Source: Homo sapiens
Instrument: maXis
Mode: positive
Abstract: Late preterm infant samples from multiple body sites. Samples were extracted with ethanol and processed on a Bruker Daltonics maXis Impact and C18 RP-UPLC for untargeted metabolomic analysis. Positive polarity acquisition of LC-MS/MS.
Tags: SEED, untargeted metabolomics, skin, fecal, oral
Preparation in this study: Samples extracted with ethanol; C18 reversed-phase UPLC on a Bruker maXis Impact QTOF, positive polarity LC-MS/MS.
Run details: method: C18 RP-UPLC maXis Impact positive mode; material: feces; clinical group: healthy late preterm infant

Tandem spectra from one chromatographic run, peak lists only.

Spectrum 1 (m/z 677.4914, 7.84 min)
strong (>30%): 677.4920 365.1410
medium (5-30%): 337.1092 366.1441 338.1151
weak (<5%): 675.4500 674.4568 367.1486

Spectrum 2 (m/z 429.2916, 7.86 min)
strong (>30%): 225.0786 179.0724 151.0777 197.0823 427.3456 427.3126
medium (5-30%): 125.0967 207.0683 125.0620 226.0816 180.0766 169.0887 198.0859 135.0824 161.0607 195.0695 107.0520 83.0886 253.1440 152.0812 107.0878
weak (<5%): 215.0268 127.0404 165.0536 159.1159 157.1009 133.0691 97.1050 173.1383 227.0833 149.0608 145.1031

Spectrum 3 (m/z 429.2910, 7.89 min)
strong (>30%): 225.0784 427.3441 151.0780 179.0722 197.0837 427.3113
medium (5-30%): 125.0976 207.0667 125.0611 226.0850 153.0933 198.0887 169.0901 161.0621 107.0886 180.0741 127.0402 81.0722
weak (<5%): 157.1033 152.0807 133.0665 135.0822 71.0509 159.1177 135.1176 173.1284 181.0853

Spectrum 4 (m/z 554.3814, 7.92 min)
strong (>30%): 554.3806
weak (<5%): 551.3689 133.0882 175.1368 551.8682 89.0634 117.0920 447.3047 389.2575

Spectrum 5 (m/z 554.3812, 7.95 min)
strong (>30%): 554.3810
medium (5-30%): 551.3784
weak (<5%): 89.0619 551.8730 133.0873 117.0910 552.3827 447.3033 505.3419

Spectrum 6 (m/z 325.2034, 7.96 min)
strong (>30%): 325.2036
medium (5-30%): 186.2230 269.1381

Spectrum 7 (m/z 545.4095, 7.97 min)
strong (>30%): 545.4105
medium (5-30%): 337.1090
weak (<5%): 543.3952 117.0933 313.2040 331.2156 505.3499 175.1340 447.2943 389.2549 135.1196 338.1125 121.0668 371.2495 543.2950 543.3362 333.2823 133.0901

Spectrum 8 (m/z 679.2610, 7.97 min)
strong (>30%): 365.1406 337.1092 677.4919
medium (5-30%): 366.1440 338.1128
weak (<5%): 367.1461 676.4679

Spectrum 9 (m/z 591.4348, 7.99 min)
strong (>30%): 411.3680 412.3711
medium (5-30%): 589.4362
weak (<5%): 413.3751 429.3795

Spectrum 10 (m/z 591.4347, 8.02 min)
strong (>30%): 411.3680
medium (5-30%): 412.3709 589.4366
weak (<5%): 413.3747 429.3783

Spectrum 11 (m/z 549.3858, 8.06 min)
strong (>30%): 549.3837 546.4148
medium (5-30%): 337.1105 547.4163 547.3681
weak (<5%): 545.4146 338.1097 546.4962 233.0841 115.0749 547.4911 233.0614 546.3185

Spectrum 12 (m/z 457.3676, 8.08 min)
strong (>30%): 455.3583 421.3516
medium (5-30%): 437.3488 439.3621 422.3551 175.1517 438.3544 135.1192 133.1033 187.1483 215.1447
weak (<5%): 121.1032 149.1339 440.3623 173.1330 147.1195 193.1625 403.3377 149.0619 419.3426 233.1920 203.1472 213.1686 105.0729 161.1006 173.0967 107.0865 149.0974 243.1799 205.1616 283.2085 123.1194 121.0664

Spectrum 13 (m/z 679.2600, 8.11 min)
strong (>30%): 365.1410 337.1092
medium (5-30%): 366.1431 677.4908 338.1129
weak (<5%): 367.1482 677.2533 339.1148

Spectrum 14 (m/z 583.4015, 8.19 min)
strong (>30%): 583.4026
weak (<5%): 580.3867 558.0244 323.0758 447.3075 389.2569 117.0920 264.0062 313.2025 580.8950 505.3405 133.0867 309.0596

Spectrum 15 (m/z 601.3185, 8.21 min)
strong (>30%): 601.3198 315.1004
medium (5-30%): 545.2562 527.2457 259.0374 179.0698 499.2516 471.1827
weak (<5%): 501.2623 546.2608 316.1037 528.2498 443.1858 500.2546 177.0308 472.1872 445.2016 427.1907 365.1428 502.2682 333.1100 371.1246 215.0468 260.0424 489.1923 197.0810 599.4189 369.1092 415.1190 425.1808 241.0251 529.2526 180.0725

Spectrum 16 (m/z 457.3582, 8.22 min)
strong (>30%): 457.3571 199.0268
medium (5-30%): 437.3479 455.3561 217.0347 127.0385 153.0202 171.0297 421.3543
weak (<5%): 441.3451 107.0876 423.3320 438.3497 181.0176 390.3463 159.1189 135.1147 97.1057 173.1352 200.0251 172.0341

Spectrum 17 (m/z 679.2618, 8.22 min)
strong (>30%): 365.1407 337.1086
medium (5-30%): 366.1436 338.1071 677.4844
weak (<5%): 263.0004 101.0709 180.9905

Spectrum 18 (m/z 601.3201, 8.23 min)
strong (>30%): 601.3200 315.1009
medium (5-30%): 545.2567 527.2454 259.0373 179.0701 499.2503 471.1819 316.1049
weak (<5%): 546.2591 501.2659 528.2493 443.1865 500.2529 177.0307 472.1864 445.2021 427.1930 260.0391 371.1261 159.0204 502.2679 215.0474 369.1121 241.0258 489.1944 197.0801 213.0324 415.1191 397.1071 547.2641 180.0735 453.1701 333.1101 529.2518

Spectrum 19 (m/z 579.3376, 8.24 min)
strong (>30%): 262.9980 180.9917 235.0028
medium (5-30%): 244.9876 319.0613 237.0546 264.0017 199.0022 162.9809 216.9920 219.0076 449.2007 152.9964 393.1357 375.1262
weak (<5%): 281.0090 291.0660 275.0715 293.1182 191.0121 337.0707 236.0060 181.9950 145.0069 188.9965 265.0022

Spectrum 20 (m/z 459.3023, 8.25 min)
strong (>30%): 199.0257 457.3562 153.0213 127.0412
medium (5-30%): 217.0373 200.0316 171.0310 109.0295 273.1003
weak (<5%): 181.0152 154.0219 423.3287 107.0896

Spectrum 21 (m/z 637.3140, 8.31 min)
strong (>30%): 581.2503 393.0910 637.3143 582.2540 525.1870 337.0280
medium (5-30%): 526.1902 147.1187 394.0954 583.2569
weak (<5%): 469.1234 239.0493 338.0309 295.1141

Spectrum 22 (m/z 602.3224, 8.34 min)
strong (>30%): 315.0998 602.3215 527.2454 545.2550 259.0369 179.0694 499.2504
medium (5-30%): 471.1824 501.2646 546.2576 316.1044 528.2476 443.1889 117.0924 500.2522 177.0301 365.1396 445.2001 489.1923 427.1922 175.1339 472.1827 260.0396
weak (<5%): 397.1057 213.0284 369.1121 159.0193 180.0729 331.2137 197.0803 547.2654 447.2959 231.0428 313.2010 253.1472 215.0475

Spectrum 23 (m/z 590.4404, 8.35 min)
strong (>30%): 379.2147 397.2258 533.2548 117.0921 143.0352 323.1521 180.9896 175.1334 233.0933 398.2299
medium (5-30%): 189.0398 108.0889 227.0927 411.3681 233.1762 99.0083 171.0305 87.0463 380.2210 534.2601 295.1568 125.0244 115.0733 162.9802 245.1053 152.9977 413.3786 324.1611 587.4113 155.0708 227.1284 99.0809 296.1584

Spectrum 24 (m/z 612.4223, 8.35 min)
strong (>30%): 612.4224
medium (5-30%): 315.1003 269.1375 180.9908
weak (<5%): 561.2502 179.0699 259.0396 609.4077 117.0926 389.1714 409.1269 99.0083 155.0739 609.3495 283.2702 610.3486 167.0720 389.2546 610.4105 331.0944 237.0542 275.0308 199.0013 227.0943 351.1473 162.9816 609.9133 331.2172 189.0410 543.2389 260.9592 333.1056 447.2989 313.1978 255.1594 505.3495

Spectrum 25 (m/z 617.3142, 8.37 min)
strong (>30%): 540.0111 617.3143 477.9945 558.0233
medium (5-30%): 475.9992 315.1004 269.1388 455.9939 393.9748 413.9822 351.9627 415.9763 389.1753 331.9582 259.0359 561.2503 543.2429 179.0688 613.9303 275.0315 331.0972 125.9930 291.9406 333.1100 353.9581 167.0683 289.9464
weak (<5%): 457.9882 411.9844 316.1042 290.9320 391.9815 615.4351 562.2518 487.1748 371.9729

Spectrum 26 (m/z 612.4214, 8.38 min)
strong (>30%): 612.4225
medium (5-30%): 315.0993
weak (<5%): 259.0372 609.4056 609.3406 117.0925 180.9928 389.1729 269.1388 610.3415 610.4153 317.1745 561.2501 175.1344 209.0602 179.0691 283.2652 155.0712 265.1203 237.0567 275.0337 389.2547 447.2949 515.2559 505.3372 331.2168 543.2336 563.3843 157.1061 371.2523 609.9200 331.0919 351.1472 321.1832 157.1225

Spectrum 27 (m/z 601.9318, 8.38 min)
strong (>30%): 315.1005 527.2453 117.0925 545.2549 259.0360 499.2476 179.0687
medium (5-30%): 389.2549 471.1815 175.1346 365.1412 546.2617 447.2966 316.1026 505.3393 528.2493 177.0296 563.3869 500.2547 157.1054 501.2603 443.1860 545.3681 599.4262 186.1267 233.1773 390.2595 415.1249 255.1613 331.2090 506.3449 313.2041 241.0251 448.3004 564.3916
weak (<5%): 472.1830

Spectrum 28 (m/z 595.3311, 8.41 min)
strong (>30%): 180.9911
medium (5-30%): 99.0096 162.9806 262.9980 199.0019 155.0713 152.9951 237.0552 409.1299 89.0247 593.4099 117.0196 145.0883 278.9955 173.0834 98.9867 293.1166 297.0046 353.0642 133.0874 89.0636 465.1979 117.0932
weak (<5%): 196.9873 181.9960 134.9871 593.3287 175.1328 449.2007 253.0476 375.1282 239.1536 319.0600 592.3505

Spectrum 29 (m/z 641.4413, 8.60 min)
strong (>30%): 641.4431
medium (5-30%): 325.2021
weak (<5%): 337.1078 117.0924 563.3806 175.1354 638.4327 389.2540 639.4456 447.2985 639.4140 331.2159 233.1755 297.2829 313.2029 621.4291 505.3389 186.1251 371.2484 305.1559 283.2645 639.3417 227.1298 638.9323 125.0925 99.0790 115.0780 338.1113

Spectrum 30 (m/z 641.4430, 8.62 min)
strong (>30%): 641.4432
weak (<5%): 337.1104 325.2010 117.0919 447.2953 157.1051 389.2535 338.1094 175.1319 505.3392 638.4454 448.3002 563.3782 639.4100 115.0770 233.1730 313.2058 639.4575 331.2137 621.4272 326.2023 622.4258 445.2801 638.9308 149.0587 638.3939 273.1850 297.2873 487.3253

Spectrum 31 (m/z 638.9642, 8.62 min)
strong (>30%): 325.2016 337.1096 117.0926 175.1334 389.2509 186.1255 563.3796
medium (5-30%): 505.3418 233.1776 447.2938 331.2194 157.1031 621.4283 635.4977 326.2060 313.2012 637.3610 297.2830 637.4172 337.0287 115.0743 637.3178 255.1552 448.2997 283.2590 636.4243 244.1670 445.2798 636.4984 506.3398 487.3194 429.2796 176.1411

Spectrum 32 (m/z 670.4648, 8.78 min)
strong (>30%): 670.4655
weak (<5%): 667.5234 175.1339 117.0915 365.1405 505.3421 447.2974 668.5206 313.1996 621.4265 389.2488 186.1271 233.1802 366.1445 157.1028 563.3770 668.4743 371.2444 331.2057 429.2859 115.0759 291.2177 564.3866 81.0335 325.2063 631.1860

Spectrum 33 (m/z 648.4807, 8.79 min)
strong (>30%): 337.1081
medium (5-30%): 338.1113 117.0919 175.1342 108.0868
weak (<5%): 99.0818 157.1243 115.0775 87.0442 645.4957 233.1768

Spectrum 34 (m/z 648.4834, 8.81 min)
strong (>30%): 337.1081
medium (5-30%): 338.1102 117.0925 108.0874 175.1348 157.1236 87.0447 233.1782 115.0763
weak (<5%): 99.0817 137.1093 645.4939 278.9908

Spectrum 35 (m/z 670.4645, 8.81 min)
strong (>30%): 670.4647
weak (<5%): 175.1341 117.0920 505.3392 447.2973 667.5195 621.4240 365.1398 389.2587 563.3853 325.2025 186.1237 233.1749 313.2069 667.4050 407.2078 390.2558 331.2091 157.1060 622.4280 371.2455 448.2982 545.3652

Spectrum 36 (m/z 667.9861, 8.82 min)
strong (>30%): 117.0916 175.1347 447.2976 505.3409 186.1250 389.2577 233.1750 563.3796 621.4231 365.1435 665.5029
medium (5-30%): 325.2001 313.2039 157.1069 331.2146 665.4427 448.2966 666.4542 631.1680 371.2469 407.2070 503.3336 429.2881 603.4112 283.2656

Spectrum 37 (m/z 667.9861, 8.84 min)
strong (>30%): 117.0923 175.1346 447.2966 365.1432 505.3434 621.4186 186.1243 389.2542 563.3815 233.1801 157.1223 325.2040 407.2103 115.0762
medium (5-30%): 665.4823 331.2171 665.4449 87.0446 255.1601 313.2036 506.3515 99.0842 390.2624 278.9915 622.4319 631.1801 429.2901 118.0953 448.3002 564.3881 503.3209

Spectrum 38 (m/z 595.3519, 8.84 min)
strong (>30%): 595.3506 593.3347
medium (5-30%): 537.2697 539.2859 540.2889 593.4448
weak (<5%): 593.4066 465.2067 199.1362 109.1027 493.2841 481.2061 463.2131 465.2627 261.1291 592.4077 519.2437

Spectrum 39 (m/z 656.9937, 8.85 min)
strong (>30%): 117.0924 175.1352 447.3000 505.3416 389.2541 563.3818 621.4246 115.0766 331.2125 313.2001
medium (5-30%): 233.1766 108.0872 99.0816 157.1042 564.3836 448.3010 157.1220 186.1249 506.3461 390.2545 81.0336 561.3699 429.2871 371.2463 655.4590 545.3678 619.4163 445.2855 503.3297 255.1586 339.1151 273.1733 291.2184 387.2415 655.4046 137.1099

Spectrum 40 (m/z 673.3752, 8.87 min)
strong (>30%): 670.4632 670.9653 671.4670
medium (5-30%): 673.3745 669.9552 407.2072
weak (<5%): 617.3151 408.2081
